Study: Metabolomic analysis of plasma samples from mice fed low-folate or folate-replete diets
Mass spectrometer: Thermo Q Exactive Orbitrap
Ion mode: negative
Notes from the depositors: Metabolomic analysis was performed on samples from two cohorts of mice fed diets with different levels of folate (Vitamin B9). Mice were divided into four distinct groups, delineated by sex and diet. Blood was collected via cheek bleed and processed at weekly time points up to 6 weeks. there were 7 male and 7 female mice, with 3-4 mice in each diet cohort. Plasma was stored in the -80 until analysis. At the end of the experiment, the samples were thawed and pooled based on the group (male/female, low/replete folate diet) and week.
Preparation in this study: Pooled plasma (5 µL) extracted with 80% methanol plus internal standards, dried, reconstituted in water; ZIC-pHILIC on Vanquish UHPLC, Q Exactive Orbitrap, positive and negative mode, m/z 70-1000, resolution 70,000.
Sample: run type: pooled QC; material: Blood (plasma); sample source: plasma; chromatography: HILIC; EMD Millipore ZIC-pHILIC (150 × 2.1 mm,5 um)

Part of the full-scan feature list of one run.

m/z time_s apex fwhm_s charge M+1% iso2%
312.012 1053 7.7e4 103 - - -
125.900 1053 6.0e4 17 - - -
94.984 1053 2.8e4 29 - - -
204.914 1054 1.4e5 116 - - -
246.931 1054 1.1e5 96 - - -
178.935 1054 4.7e4 126 - - -
336.869 1054 4.6e4 120 - - -
114.936 1055 3.6e4 13 - - -
520.812 1055 2.4e4 44 - - -
360.889 1056 3.8e4 62 - - -
294.912 1059 2.6e4 51 - - -
244.906 1060 1.3e5 77 - - -
310.879 1060 1.3e5 29 - - -
286.923 1060 3.0e4 21 - - -
282.912 1060 2.4e4 27 - - -
328.880 1061 7.9e4 46 - - -
377.984 1061 5.2e4 53 - - -
312.902 1061 4.6e4 47 - - -
429.840 1061 2.9e4 6 - - -
426.861 1061 2.9e4 8 - - -
323.875 1061 2.7e4 6 - - -
350.871 1062 9.5e4 17 - - -
394.852 1062 6.2e4 12 - - -
417.977 1062 4.7e4 15 - - -
482.826 1062 2.7e4 8 - - -
512.834 1062 2.5e4 8 - - -
396.854 1062 2.4e4 7 - - -
378.875 1062 2.3e4 8 - - -
416.843 1064 8.6e4 11 - - -
483.948 1064 4.0e4 11 - - -
352.895 1064 3.7e4 13 - - -
434.843 1064 3.4e4 11 - - -
418.867 1064 3.1e4 11 - - -
589.914 1064 2.7e4 18 - - -
319.887 1064 2.6e4 6 - - -
434.858 1065 6.4e4 7 - - -
344.878 1065 6.0e4 8 - - -
540.822 1065 5.8e4 8 - - -
291.896 1065 5.4e4 11 - - -
646.788 1065 5.2e4 8 - - -
331.895 1065 4.8e4 11 - - -
311.892 1065 4.7e4 8 - - -
303.903 1065 4.5e4 5 - - -
474.849 1065 3.9e4 10 - - -
522.807 1065 3.5e4 11 - - -
628.773 1065 2.9e4 8 - - -
139.052 1065 2.4e4 62 - - -
523.941 1065 2.3e4 8 - - -
534.816 1065 2.3e4 8 - - -
500.816 1065 2.3e4 13 - - -
384.877 1066 1.2e5 7 - - -
408.856 1066 6.9e4 13 - - -
417.862 1066 5.7e4 13 - - -
364.874 1066 5.6e4 8 - - -
356.886 1066 4.8e4 13 - - -
640.784 1066 4.8e4 11 - - -
336.890 1066 4.7e4 10 - - -
375.870 1066 4.2e4 10 - - -
503.825 1066 4.1e4 12 - - -
355.873 1066 4.1e4 6 - - -
629.789 1066 3.9e4 8 - - -
389.872 1066 3.7e4 8 - - -
556.809 1066 3.1e4 12 - - -
488.829 1066 3.0e4 5 - - -
470.840 1066 2.9e4 13 - - -
462.851 1066 2.8e4 7 - - -
562.801 1066 2.4e4 10 - - -
523.821 1067 5.3e4 7 - - -
495.836 1067 5.1e4 7 - - -
351.891 1067 4.6e4 12 - - -
576.806 1067 4.0e4 10 - - -
450.843 1067 4.0e4 5 - - -
515.832 1067 3.8e4 10 - - -
840.708 1067 3.7e4 8 - - -
768.741 1067 3.6e4 8 - - -
397.860 1067 3.5e4 12 - - -
726.752 1067 3.5e4 8 - - -
673.771 1067 3.2e4 5 - - -
409.869 1067 3.1e4 7 - - -
568.816 1067 3.0e4 5 - - -
548.817 1067 2.9e4 7 - - -
125.900 1068 7.3e4 10 - - -
788.741 1068 6.9e4 8 - - -
94.982 1068 5.9e4 10 - - -
682.774 1068 4.7e4 6 - - -
799.732 1068 4.5e4 8 - - -
746.750 1068 4.1e4 8 - - -
800.734 1068 4.0e4 6 - - -
373.886 1068 3.9e4 12 - - -
662.775 1068 3.3e4 5 - - -
620.787 1068 3.3e4 10 - - -
609.792 1068 3.2e4 6 - - -
832.715 1068 3.0e4 6 - - -
587.800 1068 2.4e4 6 - - -
946.672 1068 2.3e4 6 - - -
852.719 1070 7.1e4 14 - - -
114.936 1070 4.4e4 25 - - -
894.706 1070 4.0e4 21 - - -
196.867 1070 3.8e4 50 - - -
127.898 1070 3.5e4 111 - - -
780.747 1070 3.0e4 6 - - -
866.721 1070 3.0e4 7 - - -
79.865 1070 3.0e4 8 - - -
841.723 1071 5.4e4 26 - - -
843.387 1071 3.2e4 5 - - -
767.419 1072 1.9e5 25 - - -
909.371 1072 4.1e4 8 - - -
873.384 1073 1.9e5 9 - - -
895.374 1073 1.5e5 25 - - -
82.975 1073 1.3e5 5 - - -
944.028 1073 9.5e4 14 - - -
931.196 1073 7.2e4 9 - - -
898.710 1073 5.4e4 26 - - -
754.423 1073 5.0e4 8 - - -
560.819 1073 4.6e4 26 - - -
951.693 1073 4.6e4 6 - - -
694.768 1073 2.6e4 9 - - -
732.096 1074 1.8e5 23 - - -
792.247 1074 9.4e4 14 - - -
648.121 1074 4.2e4 15 - - -
186.115 1074 3.9e4 11 - - -
874.051 1074 3.8e4 8 - - -
99.007 1074 3.6e4 21 - - -
789.409 1076 2.7e5 25 - - -
838.063 1076 2.3e5 23 - - -
908.709 1076 1.7e5 26 - - -
526.829 1076 1.6e5 27 - - -
719.267 1076 1.0e5 26 - - -
200.958 1076 9.1e4 25 - - -
966.017 1076 8.0e4 25 - - -
838.731 1076 7.5e4 20 - - -
306.922 1076 6.7e4 16 - - -
237.933 1076 5.4e4 17 - - -
126.056 1076 3.9e4 23 - - -
368.385 1077 1.7e5 16 - - -
950.694 1077 1.5e5 22 - - -
739.263 1077 1.1e5 14 - - -
266.930 1077 1.0e5 20 - - -
122.964 1077 8.4e4 14 - - -
312.012 1077 7.4e4 10 - - -
377.984 1077 6.9e4 5 - - -
547.829 1077 6.3e4 16 - - -
825.398 1077 6.3e4 22 - - -
878.713 1077 6.3e4 27 - - -
91.639 1077 6.2e4 15 - - -
180.927 1077 5.5e4 10 - - -
580.314 1077 5.3e4 22 - - -
931.029 1077 4.9e4 9 3 97 -
548.829 1077 4.3e4 7 - - -
186.973 1077 4.1e4 21 - - -
887.711 1077 3.5e4 8 - - -
188.872 1077 3.1e4 17 - - -
224.916 1077 2.3e4 14 - - -
134.973 1078 2.0e5 17 - - -
314.901 1078 1.8e5 17 - - -
190.944 1078 1.7e5 16 - - -
294.898 1078 1.6e5 5 - - -
190.956 1078 1.4e5 16 - - -
171.961 1078 1.0e5 15 - - -
838.397 1078 1.0e5 16 - - -
580.815 1078 7.7e4 7 - - -
754.756 1078 6.9e4 9 - - -
790.077 1078 5.3e4 23 - - -
127.040 1078 4.8e4 26 - - -
100.002 1078 4.1e4 14 - - -
80.965 1079 2.7e5 77 - - -
270.943 1079 2.5e5 15 - - -
348.389 1079 2.1e5 17 - - -
453.851 1079 1.9e5 26 - - -
652.792 1079 1.8e5 20 - - -
310.936 1079 1.5e5 16 - - -
683.444 1079 1.2e5 26 - - -
825.232 1079 1.2e5 13 - - -
188.931 1079 1.1e5 9 - - -
560.318 1079 9.4e4 6 - - -
719.768 1079 9.3e4 23 - - -
772.251 1079 9.2e4 26 2 99 -
122.972 1079 8.8e4 20 - - -
909.039 1079 8.5e4 15 - - -
376.908 1079 8.1e4 16 - - -
416.900 1079 7.6e4 17 - - -
372.895 1079 6.0e4 19 - - -
898.211 1079 6.0e4 23 - - -
732.430 1079 5.7e4 20 - - -
768.086 1079 5.5e4 12 - - -
480.854 1079 5.3e4 14 - - -
845.731 1079 4.8e4 27 - - -
122.974 1079 4.4e4 15 - - -
134.047 1079 4.0e4 38 - - -
378.887 1079 3.6e4 9 - - -
150.963 1079 3.4e4 16 - - -
123.005 1079 3.3e4 16 - - -
82.975 1080 2.4e5 13 - - -
401.371 1080 1.9e5 19 - - -
789.744 1080 1.1e5 25 - - -
484.851 1080 1.0e5 15 - - -
296.920 1080 8.9e4 14 - - -
878.215 1080 7.7e4 23 - - -
860.387 1080 7.4e4 22 3 94 -
482.872 1080 5.3e4 14 - - -
